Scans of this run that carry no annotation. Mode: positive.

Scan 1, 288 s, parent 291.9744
| m/z | rel. int. |
|---|---|
| 94.9261 | 129 |
| 94.9316 | 86 |
| 136.9325 | 86 |
| 193.9982 | 999 |

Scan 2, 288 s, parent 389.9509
| m/z | rel. int. |
|---|---|
| 136.9407 | 92 |
| 193.9962 | 999 |

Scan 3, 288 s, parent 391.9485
| m/z | rel. int. |
|---|---|
| 40.9606 | 106 |
| 94.9343 | 67 |
| 136.9440 | 88 |
| 138.9394 | 57 |
| 176.8745 | 38 |
| 193.9962 | 999 |
| 194.9996 | 28 |
| 195.9899 | 758 |

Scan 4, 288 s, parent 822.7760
| m/z | rel. int. |
|---|---|
| 136.9358 | 26 |
| 234.9152 | 159 |
| 332.8966 | 999 |
| 430.8681 | 290 |
| 528.8462 | 407 |
| 626.8464 | 34 |

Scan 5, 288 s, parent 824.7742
| m/z | rel. int. |
|---|---|
| 234.9173 | 246 |
| 236.9138 | 167 |
| 332.8914 | 999 |
| 334.8891 | 679 |
| 430.8622 | 377 |
| 432.8655 | 537 |
| 470.8040 | 178 |
| 528.8333 | 282 |
| 528.8527 | 392 |
| 530.8387 | 692 |

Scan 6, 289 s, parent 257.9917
| m/z | rel. int. |
|---|---|
| 94.9289 | 999 |

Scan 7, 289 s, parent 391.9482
| m/z | rel. int. |
|---|---|
| 40.9615 | 172 |
| 94.9262 | 90 |
| 136.9408 | 61 |
| 138.9361 | 103 |
| 176.8708 | 28 |
| 193.9944 | 999 |
| 195.9959 | 749 |
| 249.9537 | 28 |

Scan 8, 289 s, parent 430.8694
| m/z | rel. int. |
|---|---|
| 136.9392 | 999 |
| 234.9154 | 48 |

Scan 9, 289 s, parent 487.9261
| m/z | rel. int. |
|---|---|
| 136.9392 | 156 |
| 193.9983 | 999 |
| 234.9154 | 35 |
| 291.9869 | 42 |

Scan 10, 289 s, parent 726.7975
| m/z | rel. int. |
|---|---|
| 176.8802 | 92 |
| 234.9154 | 459 |
| 236.9205 | 215 |
| 332.8942 | 999 |
| 334.8868 | 924 |
| 372.8214 | 217 |
| 430.8713 | 181 |
| 432.8834 | 269 |
| 470.8013 | 73 |
| 530.8359 | 108 |

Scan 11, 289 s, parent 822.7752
| m/z | rel. int. |
|---|---|
| 136.9425 | 31 |
| 176.8746 | 21 |
| 234.9197 | 215 |
| 332.8917 | 999 |
| 430.8713 | 352 |
| 528.8401 | 486 |
| 626.8328 | 64 |

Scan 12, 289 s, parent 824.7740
| m/z | rel. int. |
|---|---|
| 234.9175 | 243 |
| 332.8942 | 999 |
| 334.8996 | 770 |
| 372.8214 | 136 |
| 430.8771 | 385 |
| 432.8600 | 392 |
| 470.8074 | 196 |
| 528.8401 | 432 |
| 530.8423 | 575 |
| 568.7783 | 111 |

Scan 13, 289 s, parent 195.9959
| m/z | rel. int. |
|---|---|
| 40.9642 | 999 |

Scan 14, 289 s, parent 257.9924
| m/z | rel. int. |
|---|---|
| 94.9289 | 999 |

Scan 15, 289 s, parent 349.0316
| m/z | rel. int. |
|---|---|
| 94.9289 | 87 |
| 176.8708 | 44 |
| 193.9983 | 999 |

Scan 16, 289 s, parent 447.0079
| m/z | rel. int. |
|---|---|
| 193.9964 | 999 |

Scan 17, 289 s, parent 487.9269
| m/z | rel. int. |
|---|---|
| 136.9375 | 93 |
| 193.9964 | 999 |
| 234.9154 | 27 |
| 291.9773 | 48 |

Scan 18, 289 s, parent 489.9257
| m/z | rel. int. |
|---|---|
| 40.9642 | 26 |
| 136.9392 | 145 |
| 138.9411 | 73 |
| 176.8708 | 59 |
| 194.0003 | 999 |
| 195.0076 | 26 |
| 195.9959 | 841 |
| 234.9089 | 26 |
| 236.9183 | 43 |
| 293.9761 | 51 |

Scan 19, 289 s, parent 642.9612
| m/z | rel. int. |
|---|---|
| 136.9392 | 29 |
| 193.9983 | 999 |
| 234.9154 | 65 |
| 291.9749 | 392 |
| 332.8994 | 22 |
| 349.0431 | 396 |
| 389.9528 | 90 |
| 447.0070 | 161 |

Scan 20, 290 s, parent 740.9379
| m/z | rel. int. |
|---|---|
| 193.9964 | 400 |
| 234.9218 | 70 |
| 291.9797 | 548 |
| 332.8968 | 105 |
| 349.0326 | 838 |
| 388.7328 | 34 |
| 389.9556 | 867 |
| 447.0189 | 999 |
| 487.9283 | 70 |
| 544.9867 | 131 |

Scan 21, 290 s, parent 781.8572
| m/z | rel. int. |
|---|---|
| 194.0042 | 145 |
| 234.9154 | 149 |
| 291.9797 | 349 |
| 332.8917 | 350 |
| 389.9500 | 999 |
| 430.8684 | 75 |
| 430.8946 | 54 |
| 487.9283 | 292 |
| 528.8692 | 43 |
| 585.9067 | 221 |

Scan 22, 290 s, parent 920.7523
| m/z | rel. int. |
|---|---|
| 136.9375 | 26 |
| 234.9175 | 80 |
| 332.8968 | 483 |
| 389.9584 | 35 |
| 430.8800 | 249 |
| 527.2095 | 26 |
| 528.8433 | 999 |
| 626.8398 | 450 |
| 724.8102 | 44 |

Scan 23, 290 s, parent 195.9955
| m/z | rel. int. |
|---|---|
| 40.8393 | 34 |
| 40.9633 | 999 |

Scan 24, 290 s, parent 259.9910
| m/z | rel. int. |
|---|---|
| 40.9615 | 999 |

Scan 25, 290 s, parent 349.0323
| m/z | rel. int. |
|---|---|
| 94.9248 | 93 |
| 193.9943 | 999 |
| 194.0275 | 46 |

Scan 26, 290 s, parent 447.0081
| m/z | rel. int. |
|---|---|
| 193.9982 | 999 |

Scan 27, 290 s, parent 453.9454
| m/z | rel. int. |
|---|---|
| 136.9358 | 29 |
| 257.9906 | 825 |
| 295.9524 | 999 |

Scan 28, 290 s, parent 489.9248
| m/z | rel. int. |
|---|---|
| 136.9341 | 106 |
| 138.9393 | 84 |
| 176.8763 | 122 |
| 193.9943 | 999 |
| 194.9957 | 23 |
| 195.9918 | 614 |
| 234.9281 | 29 |
| 236.9095 | 30 |
| 291.9699 | 23 |
| 293.9734 | 35 |

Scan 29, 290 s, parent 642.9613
| m/z | rel. int. |
|---|---|
| 136.9374 | 29 |
| 194.0021 | 999 |
| 234.9216 | 46 |
| 291.9699 | 420 |
| 349.0297 | 616 |
| 389.9470 | 82 |
| 389.9719 | 40 |
| 447.0126 | 80 |

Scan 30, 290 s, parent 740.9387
| m/z | rel. int. |
|---|---|
| 136.9391 | 20 |
| 194.0021 | 343 |
| 234.9109 | 58 |
| 291.9723 | 802 |
| 332.8965 | 119 |
| 349.0271 | 747 |
| 389.9525 | 768 |
| 447.0126 | 999 |
| 487.9404 | 45 |
| 544.9928 | 129 |

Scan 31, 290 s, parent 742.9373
| m/z | rel. int. |
|---|---|
| 193.9982 | 539 |
| 195.9977 | 291 |
| 291.9723 | 985 |
| 293.9710 | 449 |
| 349.0349 | 555 |
| 351.0330 | 489 |
| 389.9414 | 550 |
| 391.9335 | 741 |
| 447.0126 | 713 |
| 449.0024 | 999 |

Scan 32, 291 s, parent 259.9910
| m/z | rel. int. |
|---|---|
| 40.9597 | 999 |

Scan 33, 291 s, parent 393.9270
| m/z | rel. int. |
|---|---|
| 40.9633 | 138 |
| 96.9328 | 50 |
| 138.9427 | 126 |
| 178.8835 | 50 |
| 193.9962 | 399 |
| 194.0080 | 125 |
| 194.9957 | 50 |
| 195.9918 | 999 |
| 197.9917 | 183 |
| 295.9500 | 895 |

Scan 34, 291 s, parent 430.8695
| m/z | rel. int. |
|---|---|
| 136.9407 | 999 |
| 234.9173 | 45 |

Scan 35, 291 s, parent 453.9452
| m/z | rel. int. |
|---|---|
| 136.9407 | 69 |
| 257.9951 | 910 |
| 295.9500 | 999 |

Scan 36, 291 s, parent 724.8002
| m/z | rel. int. |
|---|---|
| 136.9358 | 33 |
| 234.9173 | 312 |
| 332.8965 | 999 |
| 430.8709 | 136 |
| 528.8494 | 54 |

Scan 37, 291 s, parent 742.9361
| m/z | rel. int. |
|---|---|
| 193.9962 | 513 |
| 195.9997 | 214 |
| 291.9771 | 639 |
| 293.9686 | 485 |
| 349.0271 | 706 |
| 351.0304 | 572 |
| 389.9497 | 683 |
| 391.9586 | 872 |
| 447.0156 | 742 |
| 449.0203 | 999 |

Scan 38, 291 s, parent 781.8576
| m/z | rel. int. |
|---|---|
| 193.9943 | 187 |
| 234.9152 | 155 |
| 291.9747 | 256 |
| 332.8837 | 230 |
| 389.9470 | 999 |
| 430.8709 | 47 |
| 487.9186 | 368 |
| 528.8235 | 33 |
| 585.9096 | 297 |

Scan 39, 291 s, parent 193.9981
| m/z | rel. int. |
|---|---|
| 77.0341 | 500 |
| 91.0481 | 500 |
| 123.0406 | 500 |
| 136.0607 | 500 |
| 136.0770 | 999 |

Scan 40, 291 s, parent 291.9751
| m/z | rel. int. |
|---|---|
| 94.9302 | 39 |
| 136.9341 | 58 |
| 193.9922 | 999 |

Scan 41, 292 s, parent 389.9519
| m/z | rel. int. |
|---|---|
| 136.9406 | 82 |
| 193.9961 | 999 |

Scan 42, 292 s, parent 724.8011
| m/z | rel. int. |
|---|---|
| 136.9439 | 25 |
| 234.9172 | 318 |
| 332.8963 | 999 |
| 430.8736 | 115 |
| 528.8555 | 40 |

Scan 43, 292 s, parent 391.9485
| m/z | rel. int. |
|---|---|
| 40.9615 | 138 |
| 94.9261 | 30 |
| 136.9423 | 126 |
| 138.9393 | 128 |
| 193.9981 | 999 |
| 195.9957 | 890 |

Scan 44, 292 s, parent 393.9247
| m/z | rel. int. |
|---|---|
| 40.9615 | 287 |
| 94.9247 | 98 |
| 96.9286 | 147 |
| 138.9376 | 98 |
| 176.8687 | 147 |
| 189.9058 | 98 |
| 193.9902 | 344 |
| 195.9976 | 999 |
| 198.0015 | 246 |
| 295.9474 | 827 |

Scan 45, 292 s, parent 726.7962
| m/z | rel. int. |
|---|---|
| 136.9390 | 83 |
| 176.8725 | 50 |
| 234.9172 | 504 |
| 236.9137 | 226 |
| 332.8886 | 999 |
| 334.8889 | 877 |
| 372.8235 | 56 |
| 430.8736 | 113 |
| 432.8623 | 181 |
| 530.8513 | 75 |

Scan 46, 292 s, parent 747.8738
| m/z | rel. int. |
|---|---|
| 257.9859 | 36 |
| 295.9499 | 195 |
| 332.8861 | 29 |
| 332.9066 | 26 |
| 393.9277 | 431 |
| 453.9377 | 32 |
| 491.8996 | 999 |
| 589.8718 | 273 |

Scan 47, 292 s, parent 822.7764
| m/z | rel. int. |
|---|---|
| 234.9172 | 143 |
| 332.8938 | 999 |
| 430.8765 | 309 |
| 528.8491 | 482 |
| 626.8214 | 36 |

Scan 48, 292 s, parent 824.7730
| m/z | rel. int. |
|---|---|
| 234.9193 | 229 |
| 236.9137 | 80 |
| 332.9015 | 999 |
| 334.8915 | 774 |
| 372.8398 | 48 |
| 430.8649 | 280 |
| 432.8623 | 344 |
| 528.8362 | 273 |
| 530.8578 | 490 |
| 568.7709 | 46 |

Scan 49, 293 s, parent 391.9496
| m/z | rel. int. |
|---|---|
| 40.9615 | 137 |
| 94.9262 | 25 |
| 136.9408 | 71 |
| 138.9344 | 84 |
| 194.0002 | 969 |
| 195.9939 | 999 |

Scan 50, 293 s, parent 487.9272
| m/z | rel. int. |
|---|---|
| 136.9391 | 135 |
| 193.9963 | 999 |
| 234.9196 | 45 |
| 291.9724 | 39 |

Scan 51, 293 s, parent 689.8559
| m/z | rel. int. |
|---|---|
| 176.8857 | 110 |
| 193.9963 | 145 |
| 293.9808 | 242 |
| 295.9502 | 827 |
| 297.9503 | 727 |
| 391.9310 | 137 |
| 393.9310 | 814 |
| 395.9276 | 999 |
| 491.9126 | 382 |
| 493.8905 | 524 |

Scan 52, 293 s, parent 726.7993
| m/z | rel. int. |
|---|---|
| 136.9359 | 71 |
| 176.8745 | 57 |
| 234.9153 | 422 |
| 236.9183 | 243 |
| 332.8967 | 999 |
| 334.8893 | 959 |
| 372.8348 | 65 |
| 430.8595 | 115 |
| 432.8745 | 182 |
| 530.8422 | 105 |

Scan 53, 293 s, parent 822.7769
| m/z | rel. int. |
|---|---|
| 136.9375 | 23 |
| 234.9174 | 177 |
| 332.8941 | 999 |
| 430.8653 | 335 |
| 528.8497 | 425 |
| 626.8291 | 28 |

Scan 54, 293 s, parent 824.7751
| m/z | rel. int. |
|---|---|
| 234.9131 | 222 |
| 236.9161 | 100 |
| 332.8941 | 999 |
| 334.8867 | 705 |
| 430.8741 | 328 |
| 432.8657 | 283 |
| 470.8103 | 68 |
| 528.8432 | 323 |
| 530.8486 | 523 |
| 628.8044 | 59 |

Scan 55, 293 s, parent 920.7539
| m/z | rel. int. |
|---|---|
| 234.9261 | 59 |
| 332.8993 | 396 |
| 430.8683 | 252 |
| 528.8464 | 999 |
| 626.8256 | 330 |

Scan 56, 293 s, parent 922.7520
| m/z | rel. int. |
|---|---|
| 234.9174 | 92 |
| 332.8890 | 426 |
| 334.8944 | 332 |
| 430.8653 | 219 |
| 432.8686 | 210 |
| 528.8594 | 607 |
| 530.8519 | 999 |
| 568.7782 | 51 |
| 626.8185 | 301 |
| 628.8255 | 504 |

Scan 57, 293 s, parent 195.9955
| m/z | rel. int. |
|---|---|
| 40.9624 | 999 |

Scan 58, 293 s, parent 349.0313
| m/z | rel. int. |
|---|---|
| 193.9944 | 999 |

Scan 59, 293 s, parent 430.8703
| m/z | rel. int. |
|---|---|
| 136.9391 | 999 |
| 234.9196 | 46 |

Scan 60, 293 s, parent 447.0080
| m/z | rel. int. |
|---|---|
| 136.9391 | 148 |
| 193.9963 | 999 |

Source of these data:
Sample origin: Homo sapiens
Acquired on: ABI Sciex 6600 TripleTOF
Material: Cultured cells
Genotype: wild type
Strain: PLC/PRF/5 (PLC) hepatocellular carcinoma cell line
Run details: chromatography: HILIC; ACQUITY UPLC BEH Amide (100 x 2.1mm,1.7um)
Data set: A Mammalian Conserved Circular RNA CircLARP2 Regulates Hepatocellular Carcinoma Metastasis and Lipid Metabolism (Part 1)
